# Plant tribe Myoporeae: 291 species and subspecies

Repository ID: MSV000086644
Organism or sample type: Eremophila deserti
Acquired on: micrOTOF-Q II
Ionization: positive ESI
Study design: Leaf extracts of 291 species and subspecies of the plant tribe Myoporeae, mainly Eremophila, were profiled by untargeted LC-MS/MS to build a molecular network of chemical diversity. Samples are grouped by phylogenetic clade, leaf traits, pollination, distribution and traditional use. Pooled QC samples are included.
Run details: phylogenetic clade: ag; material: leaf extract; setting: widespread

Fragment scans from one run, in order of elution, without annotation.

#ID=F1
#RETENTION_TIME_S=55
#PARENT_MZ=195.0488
# m/z;Rel. Int. (%)
77.0381;40
79.0547;5
81.0311;12
81.0699;16
91.0541;51
92.0579;5
93.0699;34
95.0490;6
103.0545;20
104.0567;3
105.0458;4
105.0688;6
107.0512;4
121.0652;100
122.0690;9
131.0506;7
149.0616;19
159.0506;3

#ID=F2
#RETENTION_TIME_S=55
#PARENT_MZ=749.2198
# m/z;Rel. Int. (%)
149.0593;9
167.0701;5
177.0551;10
195.0656;100
196.0677;10
213.0766;86
214.0800;9
357.1186;4
375.1247;4

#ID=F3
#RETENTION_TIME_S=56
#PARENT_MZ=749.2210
# m/z;Rel. Int. (%)
149.0608;11
163.0616;3
167.0690;8
177.0554;9
195.0651;100
196.0698;12
213.0764;83
214.0805;8

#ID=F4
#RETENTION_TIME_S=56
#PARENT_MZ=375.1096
# m/z;Rel. Int. (%)
79.0534;7
121.0646;27
122.0653;7
127.0402;9
131.0491;8
139.0749;9
149.0597;100
150.0580;13
161.0618;7
163.0488;7
167.0757;7
177.0552;74
178.0593;8
195.0659;48
195.1091;13
213.0730;7
215.0882;7
373.1751;16

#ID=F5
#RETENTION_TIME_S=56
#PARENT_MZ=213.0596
# m/z;Rel. Int. (%)
77.0387;28
79.0520;12
81.0364;7
81.0714;6
91.0540;29
93.0695;39
97.0618;14
103.0538;14
105.0664;8
121.0650;100
122.0668;10
125.0262;5
131.0527;6
133.0730;5
149.0607;26
150.0530;5
178.0650;5

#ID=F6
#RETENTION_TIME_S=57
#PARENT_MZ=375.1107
# m/z;Rel. Int. (%)
81.0715;6
85.0277;5
93.0708;4
105.1093;5
121.0666;21
122.0689;6
149.0591;100
150.0605;5
159.0421;8
167.0681;6
177.0559;48
178.0549;7
195.0652;30
197.0780;9
213.0766;6
355.1738;5

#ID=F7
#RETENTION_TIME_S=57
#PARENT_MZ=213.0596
# m/z;Rel. Int. (%)
77.0381;12
79.0552;13
81.0326;6
81.0686;9
91.0519;35
93.0013;7
93.0695;24
95.0467;14
103.0547;16
105.0401;6
105.0700;7
106.0366;5
121.0652;100
122.0671;8
149.0586;30
159.0463;8
161.0574;7
167.0804;5

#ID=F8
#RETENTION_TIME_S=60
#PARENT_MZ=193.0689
# m/z;Rel. Int. (%)
77.0387;59
78.0413;7
79.0520;26
81.0685;9
91.0544;48
93.0699;36
95.0495;11
103.0538;38
105.0427;9
105.0691;40
107.0508;7
121.0656;100
131.0511;8
133.0652;15
148.1108;14
149.0586;30
159.0483;7
161.0591;15

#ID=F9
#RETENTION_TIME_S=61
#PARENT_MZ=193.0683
# m/z;Rel. Int. (%)
77.0386;59
79.0532;36
81.0324;13
81.0733;5
91.0543;53
93.0703;39
103.0519;36
105.0387;7
105.0698;53
118.0394;7
121.0641;100
131.0518;13
133.0656;12
148.1276;10
149.0601;14
159.0473;9
161.0614;12
163.0536;7

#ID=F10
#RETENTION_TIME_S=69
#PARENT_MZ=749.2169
# m/z;Rel. Int. (%)
149.0613;8
163.0611;5
167.0686;7
177.0546;11
195.0653;100
195.1443;3
196.0694;7
213.0765;79
214.0791;8
215.0746;3
339.1148;5
357.1271;3

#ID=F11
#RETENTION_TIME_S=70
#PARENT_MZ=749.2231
# m/z;Rel. Int. (%)
149.0589;8
163.0686;3
167.0757;7
177.0544;14
195.0659;100
196.0681;10
213.0765;86
214.0811;7
339.1043;5
357.1234;4

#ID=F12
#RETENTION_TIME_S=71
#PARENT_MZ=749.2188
# m/z;Rel. Int. (%)
149.0598;8
163.0626;3
167.0702;6
177.0531;9
195.0658;100
196.0687;13
213.0763;90
214.0791;9
339.1089;4
357.1102;6
375.1286;4

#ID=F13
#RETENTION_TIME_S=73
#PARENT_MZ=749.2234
# m/z;Rel. Int. (%)
149.0593;9
167.0722;6
177.0547;12
195.0655;100
196.0688;13
213.0754;85
214.0789;8
339.1094;4
357.1219;4
375.1264;3

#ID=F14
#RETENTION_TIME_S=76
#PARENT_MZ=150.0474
# m/z;Rel. Int. (%)
65.0387;6
77.0378;100
78.0433;16
79.0528;13
81.0328;8
81.0699;5
91.0544;65
92.0568;6
93.0698;19
95.0479;15
103.0551;19
105.0428;14
121.0654;25
122.0667;4

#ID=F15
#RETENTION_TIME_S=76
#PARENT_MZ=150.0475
# m/z;Rel. Int. (%)
53.0372;5
77.0384;77
78.0471;19
79.0552;12
80.0512;5
81.0323;7
81.0699;5
91.0545;100
92.0564;14
93.0709;18
94.0443;6
95.0528;16
102.0515;5
103.0545;29
105.0438;19
120.0830;5
121.0679;28
122.0667;6

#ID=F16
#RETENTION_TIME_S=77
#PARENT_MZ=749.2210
# m/z;Rel. Int. (%)
149.0605;9
167.0687;6
177.0548;12
195.0659;100
196.0683;14
213.0766;91
214.0789;10
357.1180;5
375.1260;3

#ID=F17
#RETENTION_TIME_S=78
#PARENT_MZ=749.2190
# m/z;Rel. Int. (%)
149.0607;8
163.0607;3
167.0715;6
177.0544;12
195.0655;100
196.0703;11
213.0759;84
214.0801;8
357.1202;5

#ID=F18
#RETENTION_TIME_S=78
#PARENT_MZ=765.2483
# m/z;Rel. Int. (%)
149.0571;15
161.0598;7
167.0711;10
177.0580;15
179.0728;17
193.0854;39
195.0668;100
196.0729;9
209.0820;17
211.0966;59
212.1011;7
213.0768;69
214.0775;11
227.0914;34
228.0988;7
229.1074;71
230.1090;17
375.1239;7

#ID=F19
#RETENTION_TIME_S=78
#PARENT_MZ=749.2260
# m/z;Rel. Int. (%)
149.0613;7
163.0578;4
167.0713;6
177.0544;12
195.0653;100
196.0692;11
213.0761;88
214.0782;10
357.1158;3

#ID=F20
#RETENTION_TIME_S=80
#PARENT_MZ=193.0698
# m/z;Rel. Int. (%)
68.9967;5
77.0391;55
79.0546;18
81.0318;10
81.0758;9
91.0543;37
93.0695;41
103.0537;41
105.0705;30
119.0467;6
121.0654;100
131.0490;15
133.0656;15
148.1091;12
149.0624;14
159.0370;6
161.0643;8
162.0651;5

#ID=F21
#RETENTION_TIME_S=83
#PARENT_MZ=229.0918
# m/z;Rel. Int. (%)
67.0551;9
79.0524;15
81.0690;100
83.0486;8
91.0576;8
99.0086;8
105.0696;36
109.0651;26
111.0430;52
115.0550;11
133.0652;42
135.0789;11
137.0571;14
138.0653;8
149.0618;9
151.0757;22
161.0591;30
179.0692;16

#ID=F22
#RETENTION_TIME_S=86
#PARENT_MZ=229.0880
# m/z;Rel. Int. (%)
67.0538;13
71.0112;9
79.0556;12
81.0694;100
91.0514;15
95.0834;8
105.0691;47
107.0507;9
109.0644;42
111.0436;63
125.0587;18
133.0663;51
135.0782;17
137.0611;11
151.0775;14
153.0621;9
161.0630;17
180.0733;9

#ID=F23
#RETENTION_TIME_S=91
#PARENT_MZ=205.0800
# m/z;Rel. Int. (%)
91.0556;9
115.0547;16
116.0456;6
117.0602;6
118.0652;100
130.0658;8
131.0737;7
132.0853;20
142.0624;11
143.0704;27
144.0805;44
145.0850;9
146.0592;94
147.0631;6
159.0927;12
170.0581;12
188.0738;7
188.1040;6

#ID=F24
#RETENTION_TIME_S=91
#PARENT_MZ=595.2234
# m/z;Rel. Int. (%)
144.1105;5
188.0699;52
189.0755;12
205.0966;100
206.0978;9

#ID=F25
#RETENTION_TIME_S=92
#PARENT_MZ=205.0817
# m/z;Rel. Int. (%)
91.0553;7
103.0559;9
105.0670;7
115.0558;18
117.0654;13
118.0667;94
119.0753;7
130.0620;10
132.0785;15
142.0708;8
143.0739;25
144.0802;54
146.0613;100
147.0621;10
159.0952;15
170.0560;23
178.0502;6
188.0668;10

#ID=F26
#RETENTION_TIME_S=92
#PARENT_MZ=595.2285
# m/z;Rel. Int. (%)
146.0602;4
188.0718;62
189.0764;5
205.0981;100
206.0418;4
206.0996;22
222.0663;4

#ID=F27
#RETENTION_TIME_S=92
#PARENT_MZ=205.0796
# m/z;Rel. Int. (%)
115.0530;5
116.0601;5
117.0721;21
118.0662;100
119.0641;15
130.0630;12
132.0802;25
133.0887;5
142.0649;15
143.0733;30
144.0795;33
145.0803;7
146.0593;94
147.0586;9
159.0905;19
160.0802;5
170.0586;18
188.0678;16

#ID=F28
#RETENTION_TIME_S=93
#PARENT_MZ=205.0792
# m/z;Rel. Int. (%)
74.0216;5
91.0563;7
115.0566;5
117.0693;9
118.0657;100
119.0709;10
130.0650;11
132.0811;24
142.0671;9
143.0729;23
144.0790;27
145.0941;4
146.0586;76
147.0623;10
159.0921;12
160.0805;5
170.0632;11
188.0701;8

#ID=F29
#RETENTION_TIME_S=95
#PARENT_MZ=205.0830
# m/z;Rel. Int. (%)
91.0519;10
105.0648;4
115.0539;9
117.0651;9
118.0646;100
119.0708;12
130.0627;13
132.0859;21
142.0634;13
143.0720;17
144.0815;38
146.0597;93
147.0627;5
159.0942;17
160.0521;5
170.0607;14
170.1144;4
188.0699;15

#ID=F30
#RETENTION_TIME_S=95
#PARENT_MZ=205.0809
# m/z;Rel. Int. (%)
91.0547;7
115.0620;9
118.0651;91
119.0648;6
130.0634;8
132.0814;33
142.0624;14
143.0728;23
144.0817;33
145.0843;6
146.0602;100
147.0657;8
155.0590;8
159.0929;7
160.0777;5
170.0651;10
178.0462;6
188.0760;9
